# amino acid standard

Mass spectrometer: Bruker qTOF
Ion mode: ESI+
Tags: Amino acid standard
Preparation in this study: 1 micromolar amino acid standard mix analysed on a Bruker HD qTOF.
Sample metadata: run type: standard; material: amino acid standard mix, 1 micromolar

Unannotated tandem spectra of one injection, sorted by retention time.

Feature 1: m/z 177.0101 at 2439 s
m/z (Th): 107.087; 111.046; 112.993; 115.077; 117.074; 121.103; 129.057; 131.004; 131.088; 143.073; 144.068; 149.024; 159.082; 161.084; 162.962; 163.048; 164.051; 167.026
Rel. Int.: 0.15; 0.17; 0.13; 0.18; 0.11; 0.49; 0.25; 0.18; 0.16; 0.18; 0.11; 0.88; 0.26; 0.18; 0.20; 1.00; 0.12; 0.88

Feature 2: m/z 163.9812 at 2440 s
m/z (Th): 101.011; 105.035; 115.054; 117.072; 119.021; 120.103; 121.067; 122.098; 129.057; 135.960; 137.032; 145.067; 147.047; 147.079; 149.032; 150.972; 151.048; 153.969
Rel. Int.: 0.39; 0.44; 0.19; 0.21; 0.70; 0.21; 0.29; 0.49; 0.32; 0.22; 1.00; 0.22; 0.35; 0.28; 0.27; 0.26; 0.28; 0.23

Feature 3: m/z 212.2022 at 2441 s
m/z (Th): 107.088; 109.104; 121.103; 133.089; 135.119; 137.135; 149.014; 149.063; 153.008; 166.988; 167.025; 177.167; 179.026; 181.006; 183.021; 184.998; 195.020; 195.125
Rel. Int.: 0.25; 0.19; 0.79; 0.32; 0.22; 0.20; 0.13; 0.14; 0.15; 0.22; 0.29; 1.00; 0.11; 0.13; 0.11; 0.11; 0.29; 0.42

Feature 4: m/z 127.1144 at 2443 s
m/z (Th): 109.030; 109.076; 109.103; 110.106; 127.117
Rel. Int.: 0.08; 0.11; 1.00; 0.05; 0.07

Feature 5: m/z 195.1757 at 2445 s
m/z (Th): 105.937; 107.087; 121.103; 123.948; 135.119; 136.955; 137.135; 149.015; 149.965; 163.043; 163.078; 167.026; 167.975; 177.011; 177.167; 178.171; 181.010; 181.991
Rel. Int.: 0.21; 0.09; 0.25; 0.21; 0.06; 0.09; 0.09; 0.17; 0.18; 0.08; 0.07; 0.33; 1.00; 0.06; 0.70; 0.06; 0.07; 0.22

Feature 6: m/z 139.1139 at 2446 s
m/z (Th): 121.042; 121.103; 122.045; 139.115
Rel. Int.: 1.00; 0.10; 0.05; 0.43

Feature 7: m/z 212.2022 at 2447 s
m/z (Th): 107.087; 109.103; 121.103; 133.088; 135.120; 137.135; 149.015; 149.062; 153.009; 166.989; 167.024; 177.167; 179.026; 181.005; 183.021; 184.999; 195.020; 195.125
Rel. Int.: 0.27; 0.19; 0.88; 0.32; 0.24; 0.23; 0.12; 0.14; 0.11; 0.17; 0.22; 1.00; 0.13; 0.11; 0.11; 0.11; 0.28; 0.41

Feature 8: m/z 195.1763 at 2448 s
m/z (Th): 105.937; 107.088; 121.103; 123.948; 135.119; 136.955; 137.135; 149.015; 149.965; 161.100; 163.043; 163.078; 167.026; 167.975; 177.167; 178.171; 181.012; 181.991
Rel. Int.: 0.20; 0.09; 0.25; 0.21; 0.06; 0.08; 0.10; 0.17; 0.18; 0.07; 0.09; 0.08; 0.33; 1.00; 0.70; 0.07; 0.07; 0.22

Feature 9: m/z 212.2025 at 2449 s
m/z (Th): 107.087; 109.103; 113.098; 121.103; 133.089; 135.119; 137.135; 139.115; 149.063; 149.136; 166.989; 167.025; 177.167; 178.171; 179.026; 181.006; 195.020; 195.126
Rel. Int.: 0.25; 0.18; 0.09; 0.83; 0.20; 0.21; 0.22; 0.08; 0.11; 0.08; 0.10; 0.14; 1.00; 0.11; 0.08; 0.07; 0.17; 0.30

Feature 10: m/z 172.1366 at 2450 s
m/z (Th): 107.088; 109.103; 111.082; 112.967; 114.094; 119.087; 126.947; 134.999; 137.098; 139.115; 141.016; 144.950; 153.010; 154.130; 155.109; 157.967; 158.966; 162.960
Rel. Int.: 0.15; 1.00; 0.17; 0.27; 0.17; 0.21; 0.50; 0.21; 0.59; 0.24; 0.56; 0.27; 0.22; 0.16; 0.61; 0.26; 0.73; 0.22

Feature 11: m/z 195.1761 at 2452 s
m/z (Th): 105.937; 107.087; 121.103; 123.947; 135.119; 136.956; 137.135; 149.015; 149.965; 161.099; 163.042; 163.078; 167.026; 167.975; 177.010; 177.167; 181.012; 181.991
Rel. Int.: 0.21; 0.10; 0.27; 0.20; 0.07; 0.09; 0.11; 0.18; 0.19; 0.09; 0.11; 0.09; 0.33; 1.00; 0.07; 0.77; 0.07; 0.22

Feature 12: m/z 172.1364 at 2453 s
m/z (Th): 107.088; 109.103; 112.968; 114.093; 119.088; 125.098; 126.946; 134.999; 135.118; 137.099; 139.113; 141.016; 144.950; 153.010; 155.110; 157.969; 158.966; 162.963
Rel. Int.: 0.20; 1.00; 0.41; 0.18; 0.24; 0.18; 0.60; 0.24; 0.17; 0.66; 0.23; 0.58; 0.29; 0.26; 0.72; 0.17; 0.67; 0.18

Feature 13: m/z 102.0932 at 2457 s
m/z (Th): 99.069; 102.093
Rel. Int.: 0.01; 1.00

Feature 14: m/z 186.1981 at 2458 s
m/z (Th): 105.072; 107.087; 109.067; 109.103; 111.083; 114.093; 123.119; 133.103; 141.016; 141.141; 151.114; 153.010; 154.967; 158.963; 159.028; 169.088; 169.125; 172.979
Rel. Int.: 0.25; 0.68; 0.12; 0.50; 0.16; 0.09; 0.47; 1.00; 0.70; 0.14; 0.45; 0.10; 0.14; 0.19; 0.08; 0.08; 0.14; 0.43

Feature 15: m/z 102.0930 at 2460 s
m/z (Th): 100.075; 102.093
Rel. Int.: 0.01; 1.00

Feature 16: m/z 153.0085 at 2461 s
m/z (Th): 102.972; 106.965; 107.087; 109.068; 109.103; 116.988; 117.094; 120.983; 121.020; 121.041; 134.999; 135.046; 135.082; 135.105; 136.076; 138.994; 139.029; 153.010
Rel. Int.: 0.05; 0.05; 0.09; 0.05; 0.10; 0.57; 0.05; 0.25; 0.09; 0.14; 0.77; 0.12; 0.06; 0.18; 0.07; 0.30; 0.13; 1.00

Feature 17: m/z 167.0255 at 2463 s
m/z (Th): 105.036; 111.023; 116.988; 120.083; 120.983; 121.018; 121.087; 134.999; 135.046; 138.994; 139.029; 139.054; 153.010; 167.027
Rel. Int.: 0.07; 1.00; 0.41; 0.13; 0.14; 0.04; 0.04; 0.54; 0.04; 0.20; 0.06; 0.09; 0.73; 0.04

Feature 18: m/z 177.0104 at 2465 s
m/z (Th): 107.088; 111.045; 115.078; 117.073; 121.103; 129.057; 131.004; 131.088; 135.119; 143.074; 145.037; 149.025; 158.967; 159.084; 161.084; 162.961; 163.048; 167.026
Rel. Int.: 0.17; 0.18; 0.19; 0.10; 0.39; 0.31; 0.13; 0.19; 0.10; 0.16; 0.10; 1.00; 0.11; 0.20; 0.16; 0.15; 0.96; 0.61

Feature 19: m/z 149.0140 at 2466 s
m/z (Th): 103.057; 105.036; 105.071; 107.075; 115.041; 115.077; 116.074; 116.990; 117.069; 121.067; 121.104; 130.052; 130.088; 131.052; 131.087; 132.085; 132.104; 134.998
Rel. Int.: 0.23; 0.39; 0.13; 0.11; 0.16; 0.13; 0.39; 0.15; 0.10; 0.12; 0.18; 0.16; 0.09; 1.00; 0.17; 0.16; 0.55; 0.18

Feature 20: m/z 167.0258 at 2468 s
m/z (Th): 105.035; 111.023; 116.988; 120.083; 120.983; 121.018; 121.087; 121.100; 134.999; 135.046; 138.994; 139.029; 139.054; 151.099; 153.010; 167.025
Rel. Int.: 0.09; 1.00; 0.35; 0.16; 0.13; 0.03; 0.05; 0.03; 0.46; 0.05; 0.17; 0.06; 0.09; 0.03; 0.63; 0.05

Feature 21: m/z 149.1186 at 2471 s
m/z (Th): 103.056; 105.035; 105.071; 107.075; 113.061; 115.040; 115.077; 116.074; 116.988; 121.030; 121.066; 121.104; 131.052; 131.086; 132.061; 132.083; 132.105; 135.000
Rel. Int.: 0.30; 0.49; 0.18; 0.16; 0.12; 0.24; 0.11; 0.28; 0.13; 0.14; 0.11; 0.21; 1.00; 0.16; 0.11; 0.14; 0.71; 0.18

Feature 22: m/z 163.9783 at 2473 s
m/z (Th): 101.011; 105.035; 115.043; 117.071; 119.021; 120.103; 121.068; 122.098; 129.057; 133.033; 137.032; 145.067; 147.047; 147.070; 149.032; 150.972; 151.047; 153.968
Rel. Int.: 0.38; 0.57; 0.30; 0.36; 0.91; 0.31; 0.30; 0.72; 0.45; 0.28; 1.00; 0.39; 0.53; 0.31; 0.32; 0.39; 0.29; 0.27

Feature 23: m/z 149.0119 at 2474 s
m/z (Th): 103.056; 105.036; 105.072; 113.062; 115.042; 115.076; 116.073; 116.988; 121.031; 121.104; 130.053; 130.088; 131.051; 131.089; 132.082; 132.104; 133.065; 134.997
Rel. Int.: 0.21; 0.37; 0.12; 0.13; 0.17; 0.14; 0.40; 0.15; 0.11; 0.22; 0.16; 0.12; 1.00; 0.20; 0.13; 0.51; 0.11; 0.12

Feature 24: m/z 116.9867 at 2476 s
m/z (Th): 99.046; 100.077; 100.114; 100.996; 101.068; 115.058
Rel. Int.: 0.06; 0.23; 1.00; 0.04; 0.04; 0.16

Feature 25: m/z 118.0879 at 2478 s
m/z (Th): 100.114; 114.093; 115.096; 116.073; 118.089
Rel. Int.: 0.03; 1.00; 0.11; 0.05; 0.05

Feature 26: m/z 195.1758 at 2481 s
m/z (Th): 105.937; 107.087; 121.104; 123.948; 136.956; 137.135; 149.015; 149.965; 161.099; 163.042; 163.078; 167.026; 167.975; 177.011; 177.167; 178.171; 181.012; 181.991
Rel. Int.: 0.22; 0.10; 0.25; 0.20; 0.09; 0.09; 0.17; 0.19; 0.06; 0.09; 0.07; 0.32; 1.00; 0.06; 0.73; 0.07; 0.07; 0.23

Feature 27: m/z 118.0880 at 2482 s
m/z (Th): 100.077; 100.114; 101.117; 118.088
Rel. Int.: 0.10; 0.60; 0.04; 1.00

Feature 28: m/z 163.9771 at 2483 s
m/z (Th): 101.010; 105.035; 115.041; 115.057; 115.076; 117.073; 119.021; 120.104; 121.066; 122.099; 129.057; 137.032; 145.067; 147.047; 147.079; 149.032; 150.971; 151.047
Rel. Int.: 0.43; 0.48; 0.26; 0.32; 0.31; 0.29; 0.73; 0.37; 0.33; 0.66; 0.53; 1.00; 0.36; 0.59; 0.34; 0.35; 0.40; 0.33

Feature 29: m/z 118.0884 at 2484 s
m/z (Th): 100.077; 100.114; 101.115; 115.056; 118.088
Rel. Int.: 0.10; 0.67; 0.05; 0.04; 1.00

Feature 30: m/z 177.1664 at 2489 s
m/z (Th): 101.061; 107.087; 109.103; 111.046; 115.077; 121.103; 129.057; 131.088; 135.119; 143.073; 149.025; 149.134; 159.082; 161.086; 162.961; 163.048; 167.026; 177.168
Rel. Int.: 0.08; 0.34; 0.10; 0.14; 0.15; 1.00; 0.64; 0.10; 0.24; 0.17; 0.50; 0.07; 0.12; 0.12; 0.07; 0.38; 0.25; 0.95

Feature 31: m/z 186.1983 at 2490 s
m/z (Th): 105.072; 107.087; 109.068; 109.103; 111.082; 123.083; 123.119; 133.104; 134.106; 137.098; 140.952; 141.016; 141.141; 151.115; 154.967; 158.963; 169.125; 172.979
Rel. Int.: 0.22; 0.55; 0.09; 0.40; 0.15; 0.07; 0.40; 1.00; 0.07; 0.06; 0.06; 0.60; 0.10; 0.37; 0.10; 0.16; 0.12; 0.36

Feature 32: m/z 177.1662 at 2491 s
m/z (Th): 107.088; 109.103; 111.046; 115.077; 121.103; 122.106; 129.057; 131.088; 135.120; 143.073; 149.026; 158.967; 159.083; 161.084; 162.962; 163.048; 167.026; 177.167
Rel. Int.: 0.29; 0.09; 0.15; 0.14; 0.87; 0.07; 0.36; 0.09; 0.18; 0.11; 0.53; 0.08; 0.14; 0.12; 0.08; 0.43; 0.25; 1.00

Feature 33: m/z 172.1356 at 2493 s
m/z (Th): 107.088; 109.103; 111.083; 112.968; 114.094; 119.088; 125.099; 126.946; 134.998; 137.099; 139.113; 141.017; 144.950; 153.009; 155.109; 157.968; 158.966; 162.963
Rel. Int.: 0.19; 1.00; 0.19; 0.31; 0.18; 0.26; 0.16; 0.68; 0.21; 0.56; 0.26; 0.65; 0.31; 0.27; 0.77; 0.26; 0.81; 0.23

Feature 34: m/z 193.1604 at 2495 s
m/z (Th): 107.087; 109.067; 109.103; 119.051; 119.087; 123.119; 133.103; 135.120; 137.099; 160.963; 161.031; 164.987; 165.979; 175.151; 178.974; 179.027; 183.021; 193.160
Rel. Int.: 0.29; 0.77; 0.31; 0.75; 0.39; 0.29; 0.36; 0.71; 0.36; 0.42; 0.38; 0.29; 0.70; 0.74; 0.36; 1.00; 0.37; 0.73

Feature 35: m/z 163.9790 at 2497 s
m/z (Th): 101.010; 105.035; 115.041; 117.072; 119.021; 119.087; 120.103; 121.067; 122.098; 129.057; 135.958; 137.032; 145.067; 147.047; 147.080; 149.032; 150.971; 151.047
Rel. Int.: 0.47; 0.45; 0.28; 0.30; 0.60; 0.25; 0.30; 0.26; 0.54; 0.46; 0.25; 1.00; 0.39; 0.50; 0.29; 0.32; 0.30; 0.35

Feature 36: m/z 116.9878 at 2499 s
m/z (Th): 100.077; 100.114; 101.061; 115.057
Rel. Int.: 0.18; 1.00; 0.06; 0.26

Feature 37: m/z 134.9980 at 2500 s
m/z (Th): 102.093; 103.043; 105.072; 107.051; 107.087; 109.013; 115.058; 116.072; 116.989; 117.073; 117.092; 118.068; 119.087; 120.086; 120.981; 121.089; 133.031; 135.000
Rel. Int.: 0.11; 0.12; 0.11; 0.67; 0.33; 1.00; 0.09; 0.33; 0.22; 0.23; 0.08; 0.14; 0.08; 0.07; 0.09; 0.16; 0.20; 0.31

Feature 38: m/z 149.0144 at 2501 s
m/z (Th): 103.056; 105.035; 105.072; 107.076; 113.061; 115.042; 115.077; 116.073; 121.032; 121.066; 121.102; 130.053; 131.052; 131.086; 132.053; 132.103; 133.065; 134.998
Rel. Int.: 0.28; 0.52; 0.13; 0.11; 0.12; 0.15; 0.15; 0.42; 0.13; 0.10; 0.22; 0.12; 1.00; 0.19; 0.09; 0.57; 0.11; 0.17

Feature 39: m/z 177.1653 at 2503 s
m/z (Th): 107.088; 109.103; 111.046; 115.077; 117.073; 121.103; 129.057; 131.088; 135.119; 143.073; 149.025; 159.083; 161.084; 162.961; 163.049; 164.049; 167.027; 177.167
Rel. Int.: 0.31; 0.10; 0.20; 0.25; 0.11; 0.97; 0.38; 0.16; 0.20; 0.19; 0.87; 0.24; 0.21; 0.12; 0.63; 0.09; 0.36; 1.00

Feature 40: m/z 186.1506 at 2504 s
m/z (Th): 105.072; 107.087; 109.066; 109.103; 111.082; 123.082; 123.119; 133.104; 134.999; 140.951; 141.016; 151.115; 153.009; 154.967; 158.963; 169.126; 170.983; 172.980
Rel. Int.: 0.24; 0.70; 0.15; 0.46; 0.17; 0.10; 0.45; 1.00; 0.10; 0.09; 0.81; 0.41; 0.16; 0.14; 0.20; 0.11; 0.10; 0.49

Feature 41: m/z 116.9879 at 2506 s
m/z (Th): 99.046; 99.082; 100.078; 100.114; 101.061; 115.058
Rel. Int.: 0.05; 0.04; 0.22; 1.00; 0.05; 0.12

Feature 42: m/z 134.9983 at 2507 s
m/z (Th): 102.094; 103.041; 105.072; 106.073; 107.051; 107.088; 108.084; 109.013; 116.073; 116.989; 117.072; 118.067; 119.086; 120.082; 120.981; 121.092; 133.030; 135.000
Rel. Int.: 0.07; 0.12; 0.11; 0.10; 0.57; 0.18; 0.10; 1.00; 0.29; 0.08; 0.26; 0.07; 0.10; 0.06; 0.06; 0.09; 0.18; 0.22

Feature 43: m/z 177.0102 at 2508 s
m/z (Th): 107.088; 109.103; 111.046; 115.077; 117.073; 121.103; 129.057; 131.088; 135.119; 143.072; 144.067; 149.025; 158.965; 159.082; 161.085; 162.962; 163.049; 167.026
Rel. Int.: 0.35; 0.10; 0.17; 0.20; 0.11; 1.00; 0.30; 0.17; 0.23; 0.16; 0.10; 0.98; 0.12; 0.23; 0.18; 0.16; 0.80; 0.48

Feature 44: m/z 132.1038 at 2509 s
m/z (Th): 100.078; 103.056; 105.072; 114.057; 114.093; 115.056; 115.078; 116.073; 132.103
Rel. Int.: 0.04; 0.04; 0.23; 0.06; 1.00; 0.11; 0.44; 0.56; 0.30

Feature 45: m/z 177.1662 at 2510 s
m/z (Th): 107.087; 109.103; 111.046; 115.077; 117.073; 121.103; 129.057; 131.004; 131.087; 135.119; 143.073; 149.025; 159.082; 161.083; 162.962; 163.048; 167.026; 177.167
Rel. Int.: 0.33; 0.12; 0.16; 0.19; 0.10; 1.00; 0.37; 0.09; 0.14; 0.20; 0.18; 0.77; 0.18; 0.21; 0.12; 0.58; 0.42; 0.95

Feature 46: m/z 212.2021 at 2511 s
m/z (Th): 107.088; 109.103; 121.103; 133.088; 135.119; 137.135; 149.014; 149.062; 153.008; 166.989; 167.025; 177.167; 178.171; 179.027; 181.004; 183.020; 195.020; 195.125
Rel. Int.: 0.26; 0.18; 0.87; 0.21; 0.24; 0.22; 0.10; 0.10; 0.08; 0.12; 0.17; 1.00; 0.10; 0.10; 0.08; 0.08; 0.21; 0.30

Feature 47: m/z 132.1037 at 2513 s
m/z (Th): 100.078; 103.056; 105.072; 114.057; 114.093; 115.041; 115.056; 115.078; 116.072; 117.071; 132.104
Rel. Int.: 0.05; 0.03; 0.34; 0.07; 1.00; 0.08; 0.12; 0.50; 0.69; 0.03; 0.36

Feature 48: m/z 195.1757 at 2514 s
m/z (Th): 105.937; 107.087; 121.103; 123.947; 135.119; 136.955; 137.135; 149.015; 149.965; 161.099; 163.042; 163.078; 167.026; 167.975; 177.011; 177.167; 181.011; 181.991
Rel. Int.: 0.21; 0.08; 0.21; 0.21; 0.06; 0.09; 0.08; 0.16; 0.19; 0.07; 0.07; 0.07; 0.30; 1.00; 0.06; 0.63; 0.06; 0.23

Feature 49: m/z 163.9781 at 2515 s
m/z (Th): 101.010; 105.036; 111.046; 115.042; 117.071; 119.021; 120.104; 121.067; 122.098; 129.057; 136.955; 137.032; 145.066; 147.047; 147.077; 149.030; 150.971; 151.046
Rel. Int.: 0.42; 0.68; 0.29; 0.27; 0.40; 0.77; 0.32; 0.43; 0.70; 0.57; 0.34; 1.00; 0.43; 0.70; 0.32; 0.34; 0.37; 0.32

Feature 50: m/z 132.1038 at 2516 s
m/z (Th): 100.077; 105.072; 113.062; 114.058; 114.093; 115.042; 115.056; 115.077; 116.073; 132.104
Rel. Int.: 0.05; 0.24; 0.03; 0.06; 1.00; 0.07; 0.13; 0.44; 0.67; 0.60

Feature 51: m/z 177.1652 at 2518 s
m/z (Th): 107.087; 111.046; 115.078; 117.072; 121.103; 129.057; 131.087; 135.118; 143.072; 144.067; 149.025; 158.965; 159.083; 161.084; 162.962; 163.048; 167.026; 177.167
Rel. Int.: 0.28; 0.23; 0.21; 0.14; 0.75; 0.78; 0.17; 0.13; 0.20; 0.10; 1.00; 0.12; 0.22; 0.23; 0.16; 0.68; 0.42; 0.82

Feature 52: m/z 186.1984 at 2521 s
m/z (Th): 105.072; 107.088; 109.067; 109.103; 111.082; 123.082; 123.119; 133.104; 134.107; 141.016; 141.141; 151.114; 154.968; 158.963; 159.027; 169.124; 172.979; 186.197
Rel. Int.: 0.23; 0.76; 0.13; 0.53; 0.18; 0.10; 0.50; 1.00; 0.11; 0.77; 0.23; 0.45; 0.15; 0.22; 0.10; 0.15; 0.51; 0.14

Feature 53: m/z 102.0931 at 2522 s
m/z (Th): 101.081; 102.093; 102.130
Rel. Int.: 0.15; 1.00; 0.47

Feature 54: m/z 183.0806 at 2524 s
m/z (Th): 98.986; 105.036; 105.937; 111.023; 123.046; 123.083; 127.018; 136.078; 136.956; 139.055; 146.998; 150.971; 155.050; 165.010; 167.085; 167.978; 168.982; 183.083
Rel. Int.: 0.55; 1.00; 0.10; 0.21; 0.11; 0.13; 0.55; 0.13; 0.14; 0.10; 0.10; 0.46; 0.15; 0.55; 0.12; 0.29; 0.29; 0.44

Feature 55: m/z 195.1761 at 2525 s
m/z (Th): 105.937; 107.087; 121.103; 123.948; 131.004; 136.956; 137.135; 149.015; 149.965; 161.099; 163.043; 163.078; 167.026; 167.975; 177.011; 177.167; 181.011; 181.991
Rel. Int.: 0.21; 0.06; 0.17; 0.21; 0.05; 0.09; 0.07; 0.15; 0.19; 0.05; 0.06; 0.06; 0.29; 1.00; 0.05; 0.50; 0.06; 0.22

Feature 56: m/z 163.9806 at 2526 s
m/z (Th): 101.010; 105.036; 115.041; 117.071; 119.021; 120.103; 121.067; 122.099; 129.057; 135.959; 136.955; 137.032; 145.067; 147.047; 147.069; 149.032; 150.972; 153.969
Rel. Int.: 0.42; 0.52; 0.46; 0.25; 0.81; 0.27; 0.32; 0.59; 0.54; 0.28; 0.25; 1.00; 0.38; 0.46; 0.32; 0.36; 0.38; 0.27

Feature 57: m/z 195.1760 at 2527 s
m/z (Th): 105.937; 107.087; 121.103; 123.947; 131.004; 136.956; 137.135; 149.015; 149.965; 161.099; 163.043; 163.078; 167.026; 167.975; 177.011; 177.167; 181.012; 181.990
Rel. Int.: 0.22; 0.07; 0.19; 0.20; 0.05; 0.08; 0.07; 0.16; 0.19; 0.05; 0.07; 0.06; 0.30; 1.00; 0.05; 0.55; 0.06; 0.23

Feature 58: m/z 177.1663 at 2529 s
m/z (Th): 107.088; 109.103; 111.046; 115.078; 121.103; 129.056; 131.088; 135.119; 143.072; 149.025; 158.966; 159.081; 161.084; 162.962; 163.048; 164.049; 167.026; 177.167
Rel. Int.: 0.30; 0.10; 0.22; 0.24; 0.90; 0.59; 0.13; 0.19; 0.17; 1.00; 0.10; 0.18; 0.22; 0.13; 0.72; 0.11; 0.34; 0.94

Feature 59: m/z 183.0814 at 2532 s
m/z (Th): 98.986; 105.035; 111.023; 123.083; 123.948; 125.063; 127.018; 136.079; 136.955; 146.998; 150.971; 155.049; 165.010; 165.093; 167.085; 167.978; 168.983; 183.084
Rel. Int.: 0.59; 1.00; 0.13; 0.11; 0.11; 0.11; 0.54; 0.10; 0.13; 0.11; 0.40; 0.16; 0.66; 0.09; 0.09; 0.31; 0.25; 0.40

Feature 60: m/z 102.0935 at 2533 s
m/z (Th): 101.061; 101.081; 101.116; 102.059; 102.093; 102.130
Rel. Int.: 0.01; 0.18; 0.01; 0.01; 1.00; 0.47
